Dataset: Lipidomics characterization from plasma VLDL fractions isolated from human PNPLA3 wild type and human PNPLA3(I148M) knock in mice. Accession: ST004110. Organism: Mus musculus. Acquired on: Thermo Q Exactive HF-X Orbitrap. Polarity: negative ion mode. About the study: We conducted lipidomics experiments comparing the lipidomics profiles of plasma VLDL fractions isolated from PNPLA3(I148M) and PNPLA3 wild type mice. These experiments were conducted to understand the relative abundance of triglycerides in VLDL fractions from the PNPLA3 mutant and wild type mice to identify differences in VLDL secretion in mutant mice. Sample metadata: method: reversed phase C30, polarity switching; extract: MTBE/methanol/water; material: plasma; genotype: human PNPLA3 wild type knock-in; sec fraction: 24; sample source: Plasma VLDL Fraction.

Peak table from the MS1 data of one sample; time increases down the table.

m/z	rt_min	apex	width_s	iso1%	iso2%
624.860	18.89	7.4e4	16	-	-
610.842	18.92	6.4e4	4	-	-
248.827	18.93	8.1e4	11	-	-
374.907	18.93	7.4e4	14	-	-
385.939	18.93	6.8e4	9	-	-
467.948	18.95	6.3e4	24	-	-
736.586	18.96	8.3e4	9	-	-
485.420	18.96	6.6e4	7	-	-
212.911	18.98	1.9e5	4	-	-
793.630	18.98	9.0e4	16	-	-
219.098	18.98	7.3e4	7	-	-
582.908	18.98	5.8e4	4	-	-
248.949	18.99	2.0e5	7	-	-
230.097	19.01	8.2e4	40	-	-
550.945	19.01	7.0e4	21	-	-
772.958	19.02	8.5e4	4	-	-
568.893	19.04	1.0e5	12	-	-
344.091	19.04	7.7e4	24	-	-
840.947	19.05	8.4e4	5	-	-
642.807	19.07	5.8e4	7	-	-
208.072	19.08	8.6e4	13	-	-
496.483	19.08	7.4e4	15	-	-
264.934	19.08	7.3e4	4	-	-
315.142	19.08	7.1e4	11	-	-
582.881	19.08	6.2e4	10	-	-
352.854	19.10	2.3e5	9	-	-
553.840	19.10	1.7e5	6	-	-
317.966	19.10	1.3e5	56	-	-
496.790	19.10	1.1e5	8	-	-
414.125	19.10	9.4e4	40	-	-
367.907	19.10	9.3e4	17	-	-
209.926	19.10	9.2e4	31	-	-
207.931	19.10	8.6e4	23	-	-
285.967	19.10	7.0e4	7	-	-
511.793	19.11	1.5e5	11	-	-
247.983	19.11	1.0e5	20	-	-
257.125	19.11	9.2e4	8	-	-
273.121	19.11	8.9e4	16	-	-
262.123	19.11	6.5e4	5	-	-
285.909	19.12	9.7e4	7	-	-
